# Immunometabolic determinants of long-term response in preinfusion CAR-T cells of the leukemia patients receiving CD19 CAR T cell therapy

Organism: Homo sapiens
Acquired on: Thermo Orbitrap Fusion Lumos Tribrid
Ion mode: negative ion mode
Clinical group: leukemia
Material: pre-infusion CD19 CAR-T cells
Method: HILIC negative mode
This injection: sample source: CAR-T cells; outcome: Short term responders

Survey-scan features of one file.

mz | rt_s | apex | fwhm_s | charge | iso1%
202.0604 | 599 | 1.3e5 | 11 | - | -
202.0459 | 599 | 3.6e4 | 5 | - | -
111.0200 | 599 | 3.1e5 | 8 | - | -
112.9993 | 599 | 2.8e5 | 6 | - | -
128.0353 | 599 | 1.9e5 | 4 | - | -
91.0302 | 600 | 1.3e5 | 4 | - | -
115.0401 | 600 | 1.9e5 | 4 | - | -
179.0381 | 600 | 7.4e4 | 8 | - | -
112.9993 | 601 | 3.1e5 | 4 | - | -
111.0200 | 601 | 3.1e5 | 3 | - | -
202.0643 | 601 | 2.7e5 | 17 | - | -
88.0040 | 601 | 2.3e5 | 4 | - | -
95.0251 | 601 | 1.5e5 | 6 | - | -
202.0558 | 601 | 7.1e4 | 5 | - | -
116.0254 | 603 | 1.7e5 | 19 | - | -
115.0401 | 603 | 1.9e5 | 5 | - | -
201.6817 | 603 | 4.4e4 | 12 | - | -
87.0088 | 604 | 1.9e5 | 32 | - | -
179.0381 | 604 | 6.5e4 | 4 | - | -
96.9759 | 604 | 2.9e4 | 4 | - | -
128.0353 | 605 | 1.8e5 | 6 | - | -
112.9992 | 605 | 2.7e5 | 4 | - | -
121.0295 | 605 | 2.1e5 | 11 | - | -
101.0244 | 605 | 1.5e5 | 13 | - | -
112.0152 | 605 | 7.2e4 | 31 | - | -
132.8678 | 607 | 2.9e4 | 33 | - | -
201.6861 | 607 | 4.1e4 | 14 | - | -
112.9993 | 608 | 2.8e5 | 3 | - | -
128.0353 | 609 | 1.7e5 | 5 | - | -
202.0549 | 609 | 6.9e4 | 4 | - | -
202.4754 | 609 | 4.9e4 | 15 | - | -
111.0200 | 610 | 3.1e5 | 5 | - | -
179.0381 | 610 | 6.1e4 | 4 | - | -
111.0088 | 610 | 2.1e5 | 69 | - | -
202.0477 | 610 | 3.7e4 | 5 | - | -
270.8476 | 610 | 2.9e4 | 85 | - | -
121.0295 | 611 | 2.0e5 | 4 | - | -
115.0401 | 611 | 1.9e5 | 9 | - | -
179.0381 | 612 | 5.9e4 | 7 | - | -
88.0040 | 612 | 2.4e5 | 2 | - | -
91.0302 | 613 | 1.5e5 | 8 | - | -
202.0612 | 614 | 1.0e5 | 22 | - | -
368.8246 | 614 | 2.9e4 | 66 | - | -
88.0040 | 615 | 2.3e5 | 5 | - | -
121.0295 | 617 | 1.9e5 | 4 | - | -
115.0401 | 617 | 1.8e5 | 3 | - | -
94.0299 | 617 | 9.2e4 | 95 | - | -
96.9743 | 617 | 4.1e4 | 11 | - | -
202.0469 | 617 | 3.3e4 | 8 | - | -
96.9728 | 617 | 3.3e4 | 15 | - | -
128.0354 | 618 | 1.8e5 | 6 | - | -
124.1219 | 618 | 2.0e5 | 10 | - | -
111.0200 | 619 | 3.2e5 | 4 | - | -
91.0302 | 619 | 1.4e5 | 7 | - | -
201.6816 | 619 | 3.5e4 | 4 | - | -
121.0295 | 620 | 2.0e5 | 5 | - | -
88.0040 | 621 | 2.2e5 | 4 | - | -
202.0303 | 621 | 9.6e4 | 5 | - | -
179.0381 | 621 | 5.7e4 | 5 | - | -
115.0401 | 623 | 1.9e5 | 10 | - | -
179.0381 | 624 | 5.2e4 | 4 | - | -
330.8691 | 624 | 4.1e4 | 107 | - | -
112.9993 | 625 | 2.8e5 | 23 | - | -
88.0040 | 625 | 2.3e5 | 7 | - | -
121.0295 | 625 | 1.9e5 | 6 | - | -
106.0411 | 626 | 3.3e4 | 33 | - | -
124.1219 | 628 | 2.1e5 | 6 | - | -
179.0381 | 628 | 5.3e4 | 8 | - | -
128.0354 | 628 | 1.9e5 | 12 | - | -
158.9391 | 629 | 3.2e4 | 10 | - | -
240.9695 | 630 | 5.5e4 | 75 | - | -
234.9757 | 630 | 2.9e5 | 155 | - | -
268.9420 | 630 | 2.6e5 | 114 | 1 | 7
88.0040 | 630 | 2.1e5 | 2 | - | -
91.0302 | 630 | 1.4e5 | 6 | - | -
208.9208 | 630 | 5.6e4 | 61 | - | -
242.9664 | 630 | 3.0e4 | 78 | - | -
128.0353 | 632 | 1.7e5 | 2 | - | -
91.0302 | 633 | 1.4e5 | 4 | - | -
115.0401 | 634 | 1.8e5 | 6 | - | -
202.0542 | 634 | 3.5e4 | 8 | - | -
247.9562 | 635 | 5.3e4 | 19 | - | -
201.6823 | 635 | 3.1e4 | 2 | - | -
245.9436 | 635 | 4.5e4 | 94 | - | -
128.0353 | 636 | 1.8e5 | 4 | - | -
179.0381 | 636 | 4.6e4 | 5 | - | -
210.9098 | 637 | 2.3e5 | 114 | - | -
124.1219 | 638 | 2.0e5 | 14 | - | -
96.9759 | 638 | 3.3e4 | 8 | - | -
91.0302 | 639 | 1.3e5 | 4 | - | -
112.9993 | 640 | 3.0e5 | 8 | - | -
124.0404 | 640 | 1.5e5 | 69 | - | -
202.0577 | 640 | 6.4e4 | 4 | - | -
202.0483 | 640 | 3.5e4 | 7 | - | -
96.9760 | 641 | 3.6e4 | 4 | - | -
115.0401 | 642 | 1.9e5 | 9 | - | -
91.0301 | 642 | 1.5e5 | 4 | - | -
112.9992 | 644 | 2.9e5 | 3 | - | -
273.9786 | 644 | 3.9e4 | 72 | - | -
179.0381 | 644 | 5.6e4 | 21 | - | -
